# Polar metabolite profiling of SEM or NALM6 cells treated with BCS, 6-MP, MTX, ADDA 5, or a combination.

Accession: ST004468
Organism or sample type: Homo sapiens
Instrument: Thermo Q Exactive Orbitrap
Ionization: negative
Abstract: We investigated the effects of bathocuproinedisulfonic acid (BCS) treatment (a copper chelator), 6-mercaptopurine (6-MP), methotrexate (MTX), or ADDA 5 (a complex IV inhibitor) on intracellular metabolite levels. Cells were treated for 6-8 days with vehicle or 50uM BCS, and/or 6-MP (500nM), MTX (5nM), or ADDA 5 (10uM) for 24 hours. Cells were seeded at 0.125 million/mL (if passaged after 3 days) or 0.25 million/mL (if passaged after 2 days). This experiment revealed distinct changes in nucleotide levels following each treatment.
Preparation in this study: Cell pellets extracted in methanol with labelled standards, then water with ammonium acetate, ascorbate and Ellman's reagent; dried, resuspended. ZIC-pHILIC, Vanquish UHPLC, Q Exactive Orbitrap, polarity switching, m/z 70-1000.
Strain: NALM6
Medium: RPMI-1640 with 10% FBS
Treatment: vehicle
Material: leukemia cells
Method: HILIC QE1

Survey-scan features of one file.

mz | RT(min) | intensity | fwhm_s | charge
236.969 | 3.97 | 3.7e6 | 5 | -
197.481 | 3.97 | 3.2e6 | 11 | -
352.981 | 3.97 | 3.0e6 | 8 | -
212.018 | 3.97 | 2.8e6 | 11 | -
395.995 | 3.97 | 2.8e6 | 7 | -
394.759 | 3.97 | 2.5e6 | 5 | -
228.008 | 3.97 | 2.4e6 | 16 | -
174.014 | 3.97 | 2.4e6 | 6 | -
307.009 | 3.97 | 2.2e6 | 14 | -
246.970 | 3.97 | 1.8e6 | 16 | -
258.016 | 3.97 | 1.8e6 | 8 | -
243.991 | 3.97 | 1.4e6 | 10 | -
364.992 | 3.97 | 1.2e6 | 7 | -
395.058 | 3.97 | 8.1e5 | 8 | -
98.991 | 3.99 | 2.0e6 | 10 | -
321.985 | 4.02 | 5.3e6 | 3 | -
182.010 | 4.02 | 5.0e6 | 16 | -
338.958 | 4.02 | 4.2e6 | 3 | -
795.938 | 4.02 | 3.2e6 | 8 | -
395.177 | 4.02 | 2.5e6 | 8 | -
310.978 | 4.02 | 2.3e6 | 4 | -
84.975 | 4.02 | 2.0e6 | 6 | -
237.977 | 4.02 | 1.6e6 | 10 | -
258.020 | 4.02 | 1.5e6 | 6 | -
257.936 | 4.02 | 1.5e6 | 6 | -
257.948 | 4.02 | 1.5e6 | 8 | -
244.008 | 4.02 | 1.3e6 | 6 | -
245.031 | 4.02 | 6.6e5 | 6 | -
309.993 | 4.02 | 6.5e5 | 8 | -
258.012 | 4.04 | 1.8e6 | 6 | -
260.004 | 4.04 | 6.7e5 | 4 | -
207.983 | 4.04 | 5.5e6 | 16 | -
257.873 | 4.04 | 4.1e6 | 11 | -
247.978 | 4.04 | 3.3e6 | 11 | -
275.014 | 4.04 | 1.7e6 | 11 | -
221.982 | 4.04 | 1.4e6 | 3 | -
258.090 | 4.06 | 2.0e6 | 6 | -
395.171 | 4.06 | 1.3e6 | 6 | -
91.727 | 4.07 | 2.6e6 | 18 | -
258.024 | 4.07 | 1.0e6 | 7 | -
394.924 | 4.09 | 2.9e6 | 5 | -
586.993 | 4.09 | 7.3e5 | 5 | -
259.966 | 4.09 | 6.3e5 | 8 | -
257.952 | 4.10 | 2.7e6 | 9 | -
335.017 | 4.10 | 2.6e6 | 5 | -
214.995 | 4.10 | 2.5e6 | 11 | -
257.868 | 4.10 | 2.3e6 | 8 | -
241.975 | 4.10 | 1.6e6 | 6 | -
394.751 | 4.12 | 1.5e6 | 8 | -
139.985 | 4.12 | 5.0e6 | 25 | -
256.975 | 4.12 | 4.6e6 | 12 | -
220.974 | 4.12 | 3.5e6 | 5 | -
259.970 | 4.12 | 3.3e6 | 6 | -
345.002 | 4.12 | 1.5e6 | 6 | -
226.010 | 4.15 | 3.8e6 | 8 | -
262.979 | 4.15 | 1.6e6 | 13 | -
310.987 | 4.20 | 4.1e5 | 10 | -
260.969 | 4.23 | 5.3e6 | 8 | -
205.974 | 4.23 | 3.2e6 | 6 | -
258.090 | 4.25 | 2.3e6 | 7 | -
263.972 | 4.25 | 2.0e6 | 6 | -
219.982 | 4.26 | 2.5e6 | 6 | -
126.986 | 4.26 | 2.1e6 | 8 | -
228.979 | 4.28 | 6.0e6 | 7 | -
228.997 | 4.28 | 6.3e6 | 6 | -
306.967 | 4.28 | 5.5e6 | 10 | -
307.004 | 4.28 | 5.0e6 | 5 | -
82.996 | 4.28 | 4.6e6 | 6 | -
214.987 | 4.28 | 4.2e6 | 6 | -
236.969 | 4.28 | 3.8e6 | 8 | -
234.970 | 4.28 | 3.5e6 | 4 | -
201.021 | 4.28 | 3.4e6 | 11 | -
123.994 | 4.28 | 3.1e6 | 6 | -
226.010 | 4.28 | 3.0e6 | 7 | -
232.986 | 4.28 | 2.5e6 | 6 | -
258.999 | 4.28 | 2.3e6 | 8 | -
237.977 | 4.28 | 1.7e6 | 6 | -
98.991 | 4.28 | 1.6e6 | 6 | -
310.978 | 4.28 | 1.6e6 | 8 | -
220.974 | 4.28 | 1.5e6 | 8 | -
256.066 | 4.28 | 1.5e6 | 4 | -
241.974 | 4.28 | 1.4e6 | 5 | -
242.005 | 4.28 | 1.4e6 | 5 | -
309.993 | 4.28 | 1.2e6 | 10 | -
625.950 | 4.31 | 5.5e6 | 8 | -
321.985 | 4.31 | 5.1e6 | 5 | -
182.010 | 4.31 | 4.8e6 | 8 | -
129.019 | 4.31 | 4.5e6 | 17 | -
243.990 | 4.31 | 1.9e6 | 8 | -
275.014 | 4.31 | 1.6e6 | 8 | -
259.919 | 4.36 | 1.7e6 | 10 | -
395.941 | 4.36 | 2.1e6 | 8 | -
258.016 | 4.36 | 1.8e6 | 5 | -
175.010 | 4.39 | 6.9e6 | 14 | -
87.997 | 4.39 | 6.3e6 | 11 | -
153.992 | 4.39 | 5.5e6 | 6 | -
139.985 | 4.39 | 4.2e6 | 6 | -
87.995 | 4.39 | 3.7e6 | 11 | -
88.105 | 4.39 | 2.7e6 | 11 | -
154.997 | 4.39 | 2.0e6 | 6 | -
234.970 | 4.42 | 5.5e6 | 10 | -
382.965 | 4.42 | 4.7e6 | 14 | -
225.997 | 4.42 | 4.2e6 | 8 | -
226.010 | 4.42 | 3.5e6 | 10 | -
306.971 | 4.42 | 2.5e6 | 4 | -
305.971 | 4.47 | 6.2e6 | 11 | -
307.004 | 4.47 | 5.9e6 | 10 | -
398.956 | 4.47 | 5.8e6 | 13 | -
395.008 | 4.47 | 5.5e6 | 6 | -
307.000 | 4.47 | 4.8e6 | 8 | -
395.995 | 4.47 | 3.0e6 | 16 | -
353.975 | 4.47 | 2.8e6 | 17 | -
394.915 | 4.47 | 2.7e6 | 5 | -
310.977 | 4.47 | 2.4e6 | 6 | -
263.972 | 4.47 | 1.8e6 | 8 | -
241.975 | 4.47 | 1.7e6 | 6 | -
307.009 | 4.47 | 1.5e6 | 6 | -
105.019 | 4.47 | 1.5e6 | 6 | -
286.973 | 4.47 | 1.3e6 | 6 | -
88.988 | 4.47 | 1.1e6 | 6 | -
410.960 | 4.49 | 1.3e6 | 4 | -
213.982 | 4.50 | 4.8e6 | 8 | -
135.030 | 4.50 | 1.4e6 | 16 | -
394.750 | 4.51 | 1.3e6 | 8 | -
350.987 | 4.51 | 7.2e5 | 5 | -
366.971 | 4.52 | 8.0e5 | 6 | -
261.661 | 4.54 | 1.8e6 | 11 | -
262.979 | 4.55 | 1.4e6 | 6 | -
85.004 | 4.55 | 1.2e6 | 6 | -
586.993 | 4.55 | 1.2e6 | 10 | -
175.010 | 4.57 | 7.3e6 | 25 | -
154.997 | 4.57 | 2.2e6 | 8 | -
241.974 | 4.57 | 1.8e6 | 5 | -
189.992 | 4.60 | 7.0e6 | 24 | -
151.981 | 4.60 | 7.0e6 | 6 | -
261.974 | 4.60 | 6.2e6 | 10 | -
257.960 | 4.60 | 5.8e6 | 6 | -
174.002 | 4.60 | 5.3e6 | 6 | -
277.990 | 4.60 | 4.5e6 | 7 | -
208.974 | 4.60 | 4.5e6 | 22 | -
257.872 | 4.60 | 4.5e6 | 6 | -
232.993 | 4.60 | 4.5e6 | 8 | -
225.997 | 4.60 | 4.3e6 | 6 | -
229.959 | 4.60 | 4.2e6 | 8 | -
155.976 | 4.60 | 3.9e6 | 8 | -
164.018 | 4.60 | 3.7e6 | 11 | -
234.970 | 4.60 | 3.6e6 | 8 | -
164.989 | 4.60 | 3.6e6 | 8 | -
120.999 | 4.60 | 3.0e6 | 8 | -
247.978 | 4.60 | 2.7e6 | 4 | -
201.997 | 4.60 | 2.2e6 | 13 | -
168.046 | 4.60 | 2.2e6 | 8 | -
220.974 | 4.60 | 2.2e6 | 8 | -
221.982 | 4.60 | 2.1e6 | 4 | -
237.977 | 4.60 | 1.3e6 | 6 | -
364.991 | 4.60 | 1.3e6 | 11 | -
188.984 | 4.63 | 5.4e6 | 24 | -
259.967 | 4.63 | 5.3e6 | 2 | -
214.987 | 4.63 | 4.7e6 | 24 | -
259.970 | 4.63 | 4.5e6 | 7 | -
184.023 | 4.63 | 3.4e6 | 11 | -
243.990 | 4.63 | 2.1e6 | 5 | -
277.975 | 4.65 | 7.3e6 | 21 | -
305.971 | 4.65 | 6.9e6 | 3 | -
228.997 | 4.65 | 5.4e6 | 8 | -
226.010 | 4.65 | 3.0e6 | 10 | -
246.970 | 4.65 | 1.6e6 | 13 | -
586.994 | 4.65 | 1.4e6 | 5 | -
302.015 | 4.65 | 1.2e6 | 9 | -
641.945 | 4.67 | 4.5e6 | 5 | -
410.960 | 4.67 | 1.5e6 | 6 | -
130.087 | 4.68 | 1.7e6 | 6 | -
278.999 | 4.68 | 6.5e5 | 8 | -
261.996 | 4.71 | 6.5e6 | 4 | -
306.967 | 4.71 | 5.6e6 | 10 | -
234.970 | 4.71 | 4.9e6 | 3 | -
306.971 | 4.71 | 4.2e6 | 8 | -
225.997 | 4.71 | 3.7e6 | 11 | -
236.969 | 4.71 | 3.5e6 | 15 | -
247.978 | 4.71 | 3.5e6 | 3 | -
394.916 | 4.71 | 3.2e6 | 6 | -
128.035 | 4.71 | 2.9e6 | 21 | -
259.963 | 4.71 | 2.4e6 | 13 | -
307.009 | 4.71 | 2.1e6 | 5 | -
286.972 | 4.71 | 1.6e6 | 6 | -
237.977 | 4.71 | 1.2e6 | 13 | -
205.974 | 4.73 | 2.2e6 | 8 | -
321.986 | 4.79 | 6.9e6 | 3 | -
228.979 | 4.79 | 5.8e6 | 15 | -
201.021 | 4.79 | 3.2e6 | 13 | -
258.092 | 4.79 | 3.0e6 | 16 | -
228.008 | 4.79 | 2.4e6 | 13 | -
352.981 | 4.79 | 2.1e6 | 12 | -
112.987 | 4.81 | 6.0e6 | 13 | -
306.967 | 4.81 | 5.9e6 | 6 | -
87.995 | 4.81 | 5.7e6 | 8 | -
154.985 | 4.81 | 4.8e6 | 10 | -
398.956 | 4.81 | 4.6e6 | 8 | -
155.976 | 4.81 | 4.0e6 | 13 | -
234.970 | 4.81 | 4.0e6 | 6 | -
154.997 | 4.81 | 3.8e6 | 6 | -
88.105 | 4.81 | 3.6e6 | 11 | -
410.960 | 4.81 | 3.1e6 | 9 | -
812.922 | 4.81 | 3.0e6 | 10 | -
395.174 | 4.81 | 2.9e6 | 11 | -
244.008 | 4.81 | 2.7e6 | 5 | -
91.727 | 4.81 | 2.7e6 | 18 | -
243.990 | 4.81 | 2.6e6 | 4 | -
220.974 | 4.81 | 2.4e6 | 10 | -
426.956 | 4.81 | 2.1e6 | 5 | -
152.985 | 4.81 | 2.0e6 | 6 | -
305.979 | 4.81 | 1.3e6 | 8 | -
98.743 | 4.84 | 6.8e6 | 14 | -
213.982 | 4.84 | 5.8e6 | 43 | -
278.984 | 4.84 | 5.0e6 | 8 | -
82.996 | 4.84 | 4.4e6 | 10 | -
154.963 | 4.84 | 4.3e6 | 8 | -
307.000 | 4.84 | 4.2e6 | 5 | -
229.959 | 4.84 | 4.0e6 | 5 | -
394.924 | 4.84 | 3.4e6 | 6 | -
257.956 | 4.84 | 3.1e6 | 8 | -
257.873 | 4.84 | 2.7e6 | 14 | -
258.095 | 4.84 | 2.6e6 | 6 | -
229.977 | 4.84 | 2.2e6 | 4 | -
226.009 | 4.86 | 2.6e6 | 11 | -
436.046 | 4.87 | 4.9e6 | 8 | -
234.985 | 4.87 | 4.3e6 | 11 | -
395.022 | 4.87 | 4.1e6 | 8 | -
258.012 | 4.87 | 3.8e6 | 8 | -
228.997 | 4.87 | 3.7e6 | 11 | -
202.987 | 4.87 | 2.5e6 | 10 | -
232.986 | 4.87 | 1.7e6 | 8 | -
233.987 | 4.87 | 1.3e6 | 5 | -
261.974 | 4.89 | 5.5e6 | 11 | -
174.002 | 4.89 | 3.5e6 | 13 | -
333.043 | 4.89 | 3.3e6 | 6 | -
243.985 | 4.89 | 2.5e6 | 10 | -
257.869 | 4.89 | 2.3e6 | 10 | -
283.987 | 4.89 | 1.3e6 | 5 | -
229.016 | 4.92 | 3.7e6 | 5 | -
212.018 | 4.92 | 2.7e6 | 10 | -
120.999 | 4.92 | 2.6e6 | 6 | -
290.991 | 4.92 | 2.4e6 | 8 | -
259.963 | 4.92 | 2.0e6 | 10 | -
413.084 | 4.92 | 1.6e6 | 6 | -
243.991 | 4.92 | 1.2e6 | 3 | -
259.018 | 4.94 | 4.0e5 | 10 | -
364.062 | 4.95 | 6.1e5 | 5 | -
382.966 | 4.97 | 1.8e6 | 6 | -
627.945 | 4.97 | 1.5e6 | 6 | -
263.972 | 4.97 | 5.7e5 | 6 | -
130.087 | 4.97 | 7.0e6 | 14 | -
335.017 | 4.97 | 6.5e6 | 5 | -
272.003 | 4.97 | 5.0e6 | 6 | -
269.040 | 4.97 | 3.9e6 | 5 | -
137.105 | 4.97 | 3.5e6 | 14 | -
274.001 | 4.97 | 2.1e6 | 4 | -
367.007 | 4.97 | 2.1e6 | 4 | -
256.067 | 4.97 | 1.4e6 | 6 | -
259.918 | 4.97 | 1.2e6 | 5 | -
322.981 | 4.97 | 9.6e5 | 10 | -
233.031 | 5.00 | 2.4e6 | 5 | -
255.234 | 5.00 | 9.0e5 | 4 | -
230.009 | 5.00 | 7.2e5 | 8 | -
364.991 | 5.05 | 7.3e6 | 4 | 1
381.982 | 5.05 | 7.1e6 | 4 | 1
586.993 | 5.05 | 6.0e6 | 5 | 1
347.043 | 5.05 | 4.3e6 | 4 | 1
426.938 | 5.05 | 4.0e6 | 3 | 1
391.034 | 5.05 | 3.9e6 | 2 | 1
261.967 | 5.05 | 3.5e6 | 5 | -
351.012 | 5.05 | 3.4e6 | 10 | -
350.010 | 5.05 | 3.4e6 | 5 | -
416.947 | 5.05 | 3.2e6 | 4 | 1
641.945 | 5.05 | 3.1e6 | 4 | 1
625.950 | 5.05 | 2.9e6 | 4 | 1
594.979 | 5.05 | 2.7e6 | 4 | 1
229.977 | 5.05 | 2.7e6 | 3 | -
154.981 | 5.05 | 2.1e6 | 8 | -
379.979 | 5.05 | 2.1e6 | 4 | -
185.987 | 5.05 | 2.1e6 | 6 | -
410.960 | 5.05 | 2.0e6 | 5 | 1
306.020 | 5.05 | 1.6e6 | 4 | 1
277.996 | 5.05 | 1.5e6 | 5 | -
255.234 | 5.05 | 1.4e6 | 4 | -
278.984 | 5.05 | 1.4e6 | 5 | -
398.957 | 5.05 | 1.3e6 | 5 | -
346.047 | 5.05 | 1.3e6 | 5 | -
200.998 | 5.05 | 1.2e6 | 8 | -
321.986 | 5.05 | 1.1e6 | 5 | -
378.971 | 5.05 | 1.1e6 | 4 | -
294.994 | 5.05 | 1.1e6 | 4 | -
305.052 | 5.05 | 9.9e5 | 5 | -
390.038 | 5.05 | 9.4e5 | 3 | -
492.933 | 5.05 | 9.2e5 | 3 | -
395.995 | 5.05 | 9.0e5 | 3 | -
316.040 | 5.05 | 8.6e5 | 2 | -
289.037 | 5.05 | 8.5e5 | 2 | -
263.998 | 5.05 | 8.5e5 | 5 | -
343.967 | 5.05 | 8.5e5 | 5 | -
373.022 | 5.05 | 8.1e5 | 3 | -
593.982 | 5.05 | 7.9e5 | 5 | -
108.022 | 5.05 | 7.7e5 | 6 | -
348.996 | 5.05 | 7.4e5 | 5 | -
372.958 | 5.05 | 7.3e5 | 5 | -
293.177 | 5.05 | 6.2e5 | 5 | -
229.083 | 5.05 | 6.1e5 | 5 | -
242.176 | 5.05 | 5.9e5 | 5 | -
584.977 | 5.05 | 5.7e5 | 5 | -
396.934 | 5.05 | 5.5e5 | 4 | -
365.975 | 5.05 | 5.3e5 | 5 | -
432.921 | 5.05 | 5.0e5 | 5 | -
243.990 | 5.05 | 4.9e5 | 5 | -
506.983 | 5.05 | 4.8e5 | 6 | -
256.237 | 5.05 | 4.6e5 | 3 | -
319.048 | 5.05 | 4.5e5 | 3 | -
449.075 | 5.05 | 4.4e5 | 3 | -
259.046 | 5.05 | 4.3e5 | 5 | -
460.961 | 5.05 | 4.1e5 | 5 | -
367.974 | 5.05 | 4.0e5 | 5 | -
256.974 | 5.05 | 3.9e5 | 3 | -
380.987 | 5.07 | 1.8e6 | 13 | -
139.023 | 5.08 | 6.6e5 | 21 | -
183.000 | 5.08 | 6.6e5 | 5 | -
261.975 | 5.08 | 5.6e5 | 5 | -
83.014 | 5.08 | 4.3e5 | 8 | -
94.981 | 5.11 | 1.5e6 | 14 | -
258.979 | 5.11 | 7.6e5 | 5 | -
625.950 | 5.13 | 2.7e6 | 4 | 1
110.958 | 5.13 | 6.7e6 | 8 | -
154.058 | 5.13 | 1.7e6 | 13 | -
130.023 | 5.13 | 7.6e5 | 10 | -
167.989 | 5.13 | 4.0e5 | 8 | -
85.004 | 5.16 | 1.2e6 | 30 | -
367.007 | 5.19 | 1.9e6 | 5 | -
273.006 | 5.19 | 7.5e5 | 5 | -
144.030 | 5.19 | 6.7e5 | 6 | -
172.025 | 5.19 | 5.5e5 | 5 | -
153.031 | 5.19 | 5.4e5 | 10 | -
349.014 | 5.19 | 5.3e5 | 3 | -
190.036 | 5.19 | 5.2e5 | 6 | -
126.020 | 5.19 | 4.7e5 | 13 | -
151.994 | 5.19 | 4.6e5 | 6 | -
233.031 | 5.21 | 6.0e6 | 13 | -
426.938 | 5.21 | 3.5e6 | 3 | -
316.040 | 5.21 | 1.9e6 | 4 | -
379.979 | 5.21 | 1.8e6 | 12 | -
261.967 | 5.21 | 1.4e6 | 4 | -
246.023 | 5.21 | 1.2e6 | 5 | -
378.971 | 5.21 | 1.0e6 | 12 | -
373.022 | 5.21 | 9.6e5 | 6 | -
278.983 | 5.21 | 8.2e5 | 5 | -
198.004 | 5.21 | 6.8e5 | 11 | -
261.996 | 5.21 | 6.2e5 | 5 | -
233.972 | 5.21 | 5.8e5 | 4 | -
321.986 | 5.21 | 5.5e5 | 5 | -
394.756 | 5.21 | 5.0e5 | 6 | -
277.996 | 5.21 | 3.8e5 | 5 | -
350.976 | 5.27 | 5.7e6 | 8 | -
260.993 | 5.27 | 3.0e6 | 8 | -
625.950 | 5.27 | 8.9e5 | 8 | -
319.004 | 5.27 | 8.4e5 | 13 | -
283.265 | 5.27 | 7.2e5 | 8 | -
273.977 | 5.28 | 2.1e6 | 8 | -
366.971 | 5.28 | 1.6e6 | 29 | -
128.035 | 5.29 | 5.6e6 | 22 | -
136.041 | 5.29 | 1.8e6 | 14 | -
205.987 | 5.29 | 1.3e6 | 6 | -
123.009 | 5.29 | 1.2e6 | 43 | -
152.035 | 5.29 | 8.4e5 | 6 | -
212.075 | 5.29 | 6.2e5 | 13 | -
199.991 | 5.29 | 5.2e5 | 5 | -
157.123 | 5.29 | 5.0e5 | 21 | -
198.014 | 5.29 | 4.9e5 | 30 | -
129.031 | 5.29 | 4.8e5 | 19 | -
148.044 | 5.29 | 4.7e5 | 6 | -
834.902 | 5.29 | 3.9e5 | 11 | -
255.233 | 5.32 | 1.3e6 | 16 | 1
170.995 | 5.32 | 6.0e5 | 6 | -
121.030 | 5.32 | 4.6e5 | 16 | -
321.001 | 5.34 | 5.0e5 | 23 | -
233.031 | 5.35 | 6.9e6 | 8 | -
272.003 | 5.35 | 4.7e6 | 7 | -
245.972 | 5.35 | 1.8e6 | 4 | -
474.959 | 5.35 | 8.9e5 | 8 | -
367.007 | 5.40 | 1.2e6 | 5 | -
110.991 | 5.43 | 4.6e6 | 13 | 1
272.003 | 5.43 | 4.3e6 | 6 | 1
229.016 | 5.43 | 1.6e6 | 8 | -
83.025 | 5.43 | 1.1e6 | 80 | -
319.004 | 5.43 | 9.8e5 | 3 | -
261.981 | 5.43 | 7.6e5 | 6 | -
377.054 | 5.43 | 5.6e5 | 3 | -
214.072 | 5.43 | 5.6e5 | 6 | -
214.010 | 5.43 | 5.3e5 | 27 | -
151.994 | 5.43 | 4.0e5 | 10 | -
106.996 | 5.45 | 3.1e6 | 6 | -
144.997 | 5.45 | 2.4e6 | 10 | -
170.010 | 5.45 | 1.6e6 | 37 | -
276.988 | 5.48 | 6.4e6 | 3 | 1
